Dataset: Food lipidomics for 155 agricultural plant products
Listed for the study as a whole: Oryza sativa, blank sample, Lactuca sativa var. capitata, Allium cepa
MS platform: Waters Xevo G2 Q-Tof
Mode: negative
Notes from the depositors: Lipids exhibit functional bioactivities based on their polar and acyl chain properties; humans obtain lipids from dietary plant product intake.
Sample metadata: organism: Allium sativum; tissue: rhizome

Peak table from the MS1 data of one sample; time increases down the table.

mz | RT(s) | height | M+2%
223.843 | 110 | 1.7e2 | -
134.862 | 111 | 1.4e2 | -
168.885 | 111 | 3.5e2 | -
199.805 | 112 | 3.9e2 | -
261.891 | 112 | 2.0e2 | -
122.035 | 112 | 1.4e2 | -
109.039 | 112 | 4.5e2 | -
322.719 | 112 | 2.7e2 | -
210.948 | 112 | 2.1e2 | -
299.869 | 112 | 3.3e2 | -
143.870 | 112 | 2.6e2 | -
146.936 | 112 | 1.8e2 | -
303.938 | 113 | 2.8e2 | -
134.867 | 113 | 1.7e2 | -
134.035 | 113 | 1.3e2 | -
297.868 | 113 | 1.0e2 | -
119.024 | 114 | 1.1e2 | -
480.308 | 114 | 2.3e2 | -
121.044 | 114 | 3.4e2 | -
320.721 | 114 | 3.3e2 | -
318.721 | 114 | 1.3e2 | -
299.196 | 114 | 1.7e2 | -
187.863 | 115 | 3.9e2 | -
162.839 | 115 | 3.4e2 | -
189.854 | 115 | 1.9e2 | -
223.839 | 115 | 1.7e2 | -
178.974 | 115 | 1.2e2 | -
542.331 | 115 | 2.0e2 | -
201.805 | 115 | 1.2e2 | -
530.301 | 116 | 1.2e2 | -
132.864 | 116 | 1.2e2 | -
197.810 | 116 | 4.7e2 | -
199.804 | 116 | 2.9e2 | -
210.955 | 116 | 1.4e2 | -
255.823 | 116 | 3.6e2 | -
107.024 | 116 | 1.6e2 | -
100.933 | 117 | 2.4e2 | -
130.038 | 117 | 1.0e2 | -
141.863 | 117 | 4.1e2 | -
123.059 | 117 | 1.3e2 | -
320.716 | 117 | 4.9e2 | -
255.817 | 117 | 2.1e2 | -
189.859 | 117 | 2.6e2 | -
261.890 | 118 | 3.4e2 | -
109.040 | 118 | 4.1e2 | -
142.882 | 118 | 2.5e2 | -
146.974 | 118 | 1.7e2 | -
187.864 | 118 | 4.9e2 | -
160.844 | 118 | 3.8e2 | -
171.875 | 118 | 1.3e2 | -
134.036 | 118 | 1.5e2 | -
143.863 | 119 | 1.3e2 | -
158.975 | 119 | 4.2e2 | -
144.879 | 119 | 2.2e2 | -
119.026 | 119 | 1.1e2 | -
109.038 | 120 | 4.4e2 | -
322.712 | 120 | 3.0e2 | -
243.899 | 120 | 2.6e2 | -
191.019 | 120 | 2.4e2 | -
106.040 | 120 | 1.7e2 | -
214.881 | 120 | 2.6e2 | -
137.007 | 120 | 2.0e2 | -
162.841 | 121 | 4.1e2 | -
132.866 | 121 | 2.4e2 | -
255.819 | 122 | 3.0e2 | -
320.724 | 122 | 3.0e2 | -
189.856 | 122 | 2.5e2 | -
478.301 | 122 | 2.3e2 | -
121.037 | 122 | 2.2e2 | -
261.891 | 122 | 3.4e2 | -
141.870 | 122 | 2.0e2 | -
195.815 | 122 | 4.8e2 | -
144.875 | 122 | 3.4e2 | -
187.863 | 122 | 3.2e2 | -
324.712 | 123 | 1.9e2 | -
199.805 | 123 | 2.6e2 | -
142.040 | 123 | 2.2e2 | -
122.895 | 123 | 1.1e2 | -
168.888 | 123 | 3.6e2 | -
263.891 | 123 | 3.3e2 | -
141.023 | 123 | 1.4e2 | -
210.948 | 123 | 1.3e2 | -
132.866 | 123 | 1.3e2 | -
452.277 | 123 | 1.3e2 | -
100.936 | 124 | 4.3e2 | -
255.823 | 124 | 2.9e2 | -
160.845 | 124 | 2.8e2 | -
214.879 | 124 | 2.6e2 | -
143.866 | 124 | 2.2e2 | -
146.967 | 124 | 2.0e2 | -
297.868 | 124 | 9.9e1 | -
303.943 | 124 | 2.0e2 | -
187.862 | 125 | 4.0e2 | -
160.841 | 125 | 4.6e2 | -
109.041 | 125 | 3.6e2 | -
134.037 | 125 | 2.1e2 | -
257.821 | 125 | 3.8e2 | -
259.820 | 125 | 2.6e2 | -
164.833 | 125 | 1.8e2 | -
121.042 | 126 | 2.3e2 | -
146.936 | 126 | 9.8e1 | -
160.845 | 126 | 3.4e2 | -
540.335 | 126 | 2.0e2 | -
322.715 | 126 | 4.3e2 | -
148.050 | 126 | 2.1e2 | -
299.201 | 126 | 1.4e2 | -
288.752 | 126 | 1.2e2 | -
243.900 | 126 | 4.0e2 | -
255.822 | 127 | 3.4e2 | -
100.935 | 127 | 2.3e2 | -
320.719 | 127 | 4.5e2 | -
144.883 | 127 | 2.0e2 | -
257.821 | 128 | 3.5e2 | -
245.898 | 128 | 1.8e2 | -
324.716 | 128 | 1.3e2 | -
146.882 | 128 | 1.6e2 | -
146.962 | 128 | 2.0e2 | -
143.867 | 128 | 1.5e2 | -
168.888 | 128 | 1.4e2 | -
169.879 | 129 | 1.5e2 | -
121.043 | 129 | 4.3e2 | -
724.349 | 129 | 2.2e2 | -
678.357 | 129 | 2.2e2 | -
662.320 | 130 | 4.6e2 | -
190.926 | 130 | 1.3e2 | -
624.381 | 131 | 3.0e2 | -
263.889 | 131 | 3.3e2 | -
191.020 | 131 | 2.7e2 | -
756.305 | 132 | 1.6e2 | -
678.382 | 132 | 1.1e2 | -
662.331 | 133 | 3.6e2 | -
187.860 | 133 | 2.3e2 | -
160.844 | 134 | 3.8e2 | -
121.041 | 134 | 1.6e2 | -
299.202 | 134 | 1.5e2 | -
214.884 | 134 | 1.0e2 | -
199.805 | 134 | 3.9e2 | -
551.343 | 134 | 2.0e2 | -
220.847 | 134 | 9.8e1 | -
261.899 | 134 | 2.6e2 | -
130.042 | 134 | 2.2e2 | -
144.880 | 135 | 3.7e2 | -
602.339 | 135 | 3.3e2 | -
324.714 | 135 | 2.7e2 | -
628.372 | 135 | 2.0e2 | -
143.864 | 135 | 1.8e2 | -
107.026 | 135 | 1.4e2 | -
320.717 | 135 | 4.6e2 | -
187.864 | 135 | 2.7e2 | -
299.867 | 135 | 2.0e2 | -
257.822 | 135 | 3.2e2 | -
133.040 | 135 | 1.4e2 | -
136.056 | 135 | 1.3e2 | -
158.978 | 136 | 2.4e2 | -
318.719 | 136 | 1.5e2 | -
263.892 | 136 | 2.9e2 | -
100.937 | 136 | 2.4e2 | -
299.202 | 136 | 2.0e2 | -
180.919 | 136 | 1.4e2 | -
141.021 | 136 | 1.1e2 | -
100.934 | 137 | 2.9e2 | -
168.890 | 137 | 2.4e2 | -
142.884 | 137 | 2.2e2 | -
189.858 | 137 | 2.7e2 | -
162.841 | 137 | 2.6e2 | -
146.968 | 137 | 2.4e2 | -
191.024 | 137 | 1.6e2 | -
214.873 | 138 | 2.5e2 | -
160.842 | 138 | 3.4e2 | -
141.871 | 138 | 1.9e2 | -
199.801 | 138 | 1.7e2 | -
191.855 | 138 | 1.1e2 | -
144.884 | 138 | 2.5e2 | -
297.869 | 138 | 2.3e2 | -
189.862 | 139 | 2.6e2 | -
146.964 | 139 | 2.0e2 | -
107.027 | 139 | 1.6e2 | -
102.950 | 139 | 1.1e2 | -
137.040 | 139 | 9.8e1 | -
611.362 | 139 | 4.4e2 | -
142.883 | 140 | 3.3e2 | -
255.818 | 140 | 3.4e2 | -
143.865 | 140 | 1.7e2 | -
136.050 | 140 | 1.7e2 | -
121.044 | 140 | 1.6e2 | -
162.840 | 141 | 2.9e2 | -
263.891 | 141 | 2.3e2 | -
223.837 | 141 | 2.1e2 | -
158.973 | 141 | 1.5e2 | -
106.043 | 141 | 2.0e2 | -
100.938 | 141 | 1.8e2 | -
191.015 | 141 | 1.6e2 | -
257.821 | 141 | 3.4e2 | -
222.845 | 141 | 1.1e2 | -
141.872 | 141 | 2.9e2 | -
107.023 | 142 | 1.5e2 | -
305.941 | 142 | 2.1e2 | -
162.843 | 142 | 2.1e2 | -
322.718 | 143 | 3.2e2 | -
297.872 | 143 | 2.3e2 | -
303.939 | 143 | 1.8e2 | -
627.359 | 143 | 1.4e2 | -
277.216 | 143 | 2.2e2 | -
299.200 | 143 | 2.3e2 | -
243.898 | 144 | 3.4e2 | -
324.708 | 144 | 1.4e2 | -
137.006 | 144 | 2.0e2 | -
121.043 | 145 | 1.6e2 | -
187.865 | 145 | 4.2e2 | -
611.387 | 145 | 1.4e2 | -
195.910 | 145 | 1.0e2 | -
259.819 | 145 | 2.4e2 | -
134.864 | 146 | 4.2e2 | -
142.887 | 146 | 1.6e2 | -
223.835 | 146 | 1.4e2 | -
191.022 | 146 | 1.3e2 | -
610.373 | 146 | 3.0e2 | -
222.840 | 147 | 2.1e2 | -
160.839 | 147 | 2.5e2 | -
141.869 | 147 | 3.0e2 | -
324.721 | 147 | 1.9e2 | -
322.710 | 148 | 3.0e2 | -
123.059 | 148 | 1.4e2 | -
189.858 | 148 | 2.6e2 | -
210.950 | 148 | 2.1e2 | -
143.867 | 148 | 1.5e2 | -
259.814 | 148 | 2.6e2 | -
121.035 | 148 | 1.9e2 | -
136.052 | 148 | 1.2e2 | -
182.839 | 149 | 9.9e1 | -
243.899 | 149 | 4.3e2 | -
141.865 | 149 | 2.3e2 | -
245.896 | 149 | 1.2e2 | -
191.016 | 149 | 1.7e2 | -
144.880 | 150 | 2.1e2 | -
322.716 | 150 | 4.2e2 | -
261.896 | 150 | 3.4e2 | -
257.822 | 150 | 2.9e2 | -
187.859 | 150 | 2.0e2 | -
106.040 | 151 | 2.3e2 | -
168.888 | 151 | 1.8e2 | -
141.871 | 151 | 9.9e1 | -
144.881 | 151 | 3.5e2 | -
142.884 | 151 | 3.1e2 | -
162.838 | 152 | 2.1e2 | -
257.815 | 152 | 3.9e2 | -
320.715 | 152 | 3.0e2 | -
116.025 | 153 | 3.3e2 | -
134.037 | 153 | 1.8e2 | -
299.207 | 153 | 2.2e2 | -
214.880 | 153 | 1.8e2 | -
610.375 | 153 | 2.6e2 | -
255.822 | 154 | 3.4e2 | -
168.988 | 154 | 1.4e2 | -
146.969 | 154 | 3.0e2 | -
121.043 | 154 | 2.2e2 | -
191.019 | 154 | 1.5e2 | -
158.975 | 154 | 3.4e2 | -
253.216 | 154 | 2.4e2 | -
133.040 | 155 | 1.2e2 | -
299.203 | 155 | 2.9e2 | -
160.836 | 155 | 2.7e2 | -
318.715 | 155 | 2.1e2 | -
119.024 | 155 | 1.0e2 | -
143.866 | 155 | 1.7e2 | -
610.361 | 156 | 2.8e2 | -
243.901 | 156 | 2.6e2 | -
160.842 | 156 | 3.7e2 | -
195.809 | 156 | 4.4e2 | -
216.880 | 156 | 1.7e2 | -
324.713 | 156 | 3.3e2 | -
142.882 | 156 | 2.3e2 | -
610.375 | 157 | 2.2e2 | -
134.039 | 157 | 1.5e2 | -
123.056 | 157 | 1.8e2 | -
263.891 | 157 | 2.8e2 | -
142.886 | 157 | 1.4e2 | -
261.894 | 158 | 4.5e2 | -
189.857 | 158 | 3.6e2 | -
299.872 | 158 | 2.9e2 | -
255.819 | 158 | 2.8e2 | -
130.042 | 158 | 2.4e2 | -
187.864 | 159 | 2.4e2 | -
121.040 | 159 | 1.8e2 | -
259.813 | 159 | 2.1e2 | -
243.906 | 160 | 1.9e2 | -
137.031 | 160 | 1.3e2 | -
263.894 | 160 | 9.9e1 | -
199.801 | 160 | 1.6e2 | -
187.859 | 160 | 2.4e2 | -
164.835 | 161 | 1.3e2 | -
442.073 | 161 | 1.5e2 | -
245.896 | 161 | 2.0e2 | -
121.042 | 161 | 2.0e2 | -
160.839 | 162 | 2.4e2 | -
243.901 | 162 | 4.1e2 | -
142.880 | 162 | 3.5e2 | -
125.036 | 162 | 2.9e2 | -
191.017 | 162 | 2.7e2 | -
324.711 | 162 | 1.4e2 | -
257.821 | 162 | 4.2e2 | -
141.872 | 163 | 2.5e2 | -
144.885 | 163 | 2.4e2 | -
261.888 | 163 | 2.0e2 | -
119.028 | 163 | 1.2e2 | -
136.057 | 164 | 1.6e2 | -
324.719 | 164 | 1.5e2 | -
263.891 | 165 | 3.5e2 | -
189.863 | 165 | 1.6e2 | -
146.936 | 165 | 1.2e2 | -
199.804 | 165 | 4.1e2 | -
261.893 | 165 | 3.4e2 | -
210.952 | 165 | 1.8e2 | -
134.037 | 165 | 1.4e2 | -
143.035 | 165 | 1.0e2 | -
465.308 | 166 | 4.9e2 | -
318.721 | 166 | 1.6e2 | -
124.051 | 166 | 1.4e2 | -
107.024 | 166 | 1.2e2 | -
141.868 | 166 | 1.6e2 | -
255.823 | 166 | 4.5e2 | -
303.939 | 166 | 1.1e2 | -
322.716 | 167 | 4.9e2 | -
257.823 | 167 | 4.2e2 | -
259.813 | 167 | 1.4e2 | -
245.895 | 167 | 3.3e2 | -
160.842 | 167 | 2.1e2 | -
144.881 | 168 | 2.6e2 | -
261.892 | 168 | 2.2e2 | -
162.841 | 168 | 1.8e2 | -
141.021 | 168 | 4.6e2 | -
160.839 | 168 | 3.5e2 | -
106.041 | 168 | 3.1e2 | -
263.893 | 168 | 2.0e2 | -
245.891 | 169 | 1.6e2 | -
158.977 | 170 | 2.5e2 | -
160.844 | 170 | 2.1e2 | -
134.866 | 170 | 1.9e2 | -
187.862 | 170 | 3.5e2 | -
216.882 | 170 | 1.2e2 | -
142.881 | 170 | 1.8e2 | -
200.854 | 170 | 1.4e2 | -
189.857 | 171 | 2.4e2 | -
123.056 | 171 | 1.3e2 | -
243.900 | 171 | 2.3e2 | -
106.039 | 171 | 1.0e2 | -
148.052 | 172 | 1.6e2 | -
130.044 | 172 | 1.1e2 | -
320.719 | 172 | 4.5e2 | -
322.720 | 173 | 3.6e2 | -
261.892 | 173 | 2.4e2 | -
141.868 | 173 | 1.2e2 | -
485.284 | 173 | 1.1e2 | -
122.032 | 173 | 2.6e2 | -
142.882 | 173 | 3.6e2 | -
144.885 | 173 | 3.4e2 | -
162.839 | 174 | 2.4e2 | -
100.940 | 174 | 1.4e2 | -
144.881 | 174 | 3.5e2 | -
259.820 | 174 | 2.1e2 | -
320.724 | 174 | 3.1e2 | -
299.204 | 175 | 2.4e2 | -
257.823 | 175 | 3.5e2 | -
245.893 | 175 | 2.6e2 | -
153.864 | 175 | 1.2e2 | -
191.021 | 176 | 2.2e2 | -
182.840 | 176 | 1.1e2 | -
355.154 | 176 | 2.4e2 | -
261.887 | 176 | 1.9e2 | -
195.814 | 176 | 3.4e2 | -
199.799 | 176 | 2.1e2 | -
324.718 | 176 | 1.8e2 | -
322.716 | 176 | 3.7e2 | -
297.866 | 177 | 1.8e2 | -
263.888 | 177 | 1.3e2 | -
199.805 | 178 | 4.2e2 | -
142.884 | 178 | 2.5e2 | -
106.039 | 178 | 2.2e2 | -
100.929 | 178 | 4.6e2 | -
146.964 | 178 | 2.4e2 | -
132.868 | 178 | 1.2e2 | -
169.051 | 179 | 1.8e2 | -
136.050 | 179 | 1.4e2 | -
137.034 | 179 | 1.2e2 | -
187.860 | 179 | 2.4e2 | -
123.054 | 179 | 2.0e2 | -
122.036 | 179 | 1.4e2 | -
324.707 | 179 | 1.6e2 | -
299.196 | 180 | 2.4e2 | -
286.753 | 180 | 1.5e2 | -
324.714 | 180 | 2.5e2 | -
131.038 | 180 | 9.8e1 | -
191.023 | 181 | 4.4e2 | -
281.245 | 181 | 2.5e2 | -
299.865 | 181 | 2.2e2 | -
107.026 | 181 | 1.8e2 | -
243.897 | 181 | 3.1e2 | -
187.865 | 181 | 1.4e2 | -
143.866 | 181 | 1.3e2 | -
109.042 | 181 | 4.1e2 | -
